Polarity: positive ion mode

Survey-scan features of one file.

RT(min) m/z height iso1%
7.10 527.115 8.8e2 -
7.14 301.056 2.1e2 -
7.15 364.113 2.2e2 32
7.15 383.129 1.5e2 -
7.15 257.182 1.5e2 -
7.15 367.163 1.3e2 -
7.15 159.115 1.1e2 -
7.16 710.308 1.9e3 -
7.16 711.312 1.5e3 33
7.16 293.191 1.2e3 -
7.16 276.191 5.1e2 14
7.16 195.131 5.0e2 20
7.16 681.361 4.4e2 39
7.16 294.200 3.7e2 -
7.16 505.318 3.4e2 33
7.16 679.385 3.3e2 40
7.16 715.313 3.1e2 -
7.16 603.379 1.9e2 -
7.16 149.133 1.8e2 10
7.16 621.385 1.8e2 -
7.16 585.368 1.4e2 -
7.16 311.208 1.4e2 -
7.16 213.144 1.3e2 -
7.16 235.160 1.2e2 20
7.16 177.125 1.1e2 -
7.16 385.133 1.0e2 -
7.17 352.202 3.1e2 -
7.17 149.131 2.0e2 9
7.20 557.128 1.1e2 -
7.20 497.109 1.2e2 -
7.24 661.240 9.0e1 -
7.30 527.115 5.7e2 35
7.52 510.155 9.3e1 -
7.53 165.126 1.7e2 -
7.53 147.117 1.3e2 -
7.53 323.066 9.0e1 -
7.59 685.395 4.4e2 44
7.59 713.345 1.1e2 -
7.59 366.133 1.0e2 -
7.59 1044.553 1.0e2 -
7.59 714.340 2.1e3 -
7.59 715.343 1.6e3 37
7.59 353.204 1.4e3 -
7.59 277.199 8.2e2 -
7.59 195.130 7.1e2 -
7.59 685.389 5.0e2 39
7.59 507.330 4.8e2 33
7.59 354.215 4.2e2 -
7.59 683.413 3.9e2 41
7.59 719.344 3.7e2 -
7.59 296.214 3.7e2 -
7.59 149.131 3.1e2 16
7.59 213.143 2.7e2 -
7.59 278.209 2.3e2 -
7.59 489.321 2.2e2 36
7.59 625.420 1.8e2 -
7.59 385.145 1.6e2 22
7.59 177.124 1.6e2 -
7.59 607.410 1.5e2 -
7.59 159.117 1.5e2 -
7.59 348.256 1.3e2 -
7.59 266.050 1.2e2 -
7.60 366.127 1.3e2 -
7.60 133.103 1.1e2 -
7.69 483.202 6.2e2 31
7.69 271.076 1.7e2 -
7.69 237.138 1.2e2 -
7.70 482.196 1.1e3 -
7.70 179.131 8.3e2 -
7.70 161.125 7.1e2 -
7.70 453.245 3.1e2 -
7.70 180.142 2.3e2 -
7.70 162.135 1.6e2 -
7.70 137.132 1.0e2 -
7.70 452.192 1.0e2 -
7.70 749.236 9.4e1 -
7.70 269.072 2.3e2 19
7.70 119.087 1.1e2 -
7.70 133.103 9.8e1 -
7.99 158.961 1.3e2 -
8.81 158.963 1.2e2 -
9.09 432.210 3.7e2 29
9.10 387.150 1.6e3 -
9.10 404.181 2.9e2 28
9.10 105.073 2.7e2 10
9.10 474.215 1.9e2 32
9.10 418.196 1.8e2 -
9.10 790.311 1.8e2 53
9.11 409.136 3.6e2 26
9.11 795.264 2.0e2 -
9.11 121.067 1.5e2 -
9.11 267.112 1.4e2 -
9.12 388.159 4.8e2 23
9.38 158.961 1.1e2 -
9.87 183.078 1.1e2 -
10.05 460.239 1.6e2 -
10.05 415.187 1.3e2 24
10.24 337.218 1.4e2 -
10.28 701.283 1.5e2 37
10.29 699.297 7.7e2 36
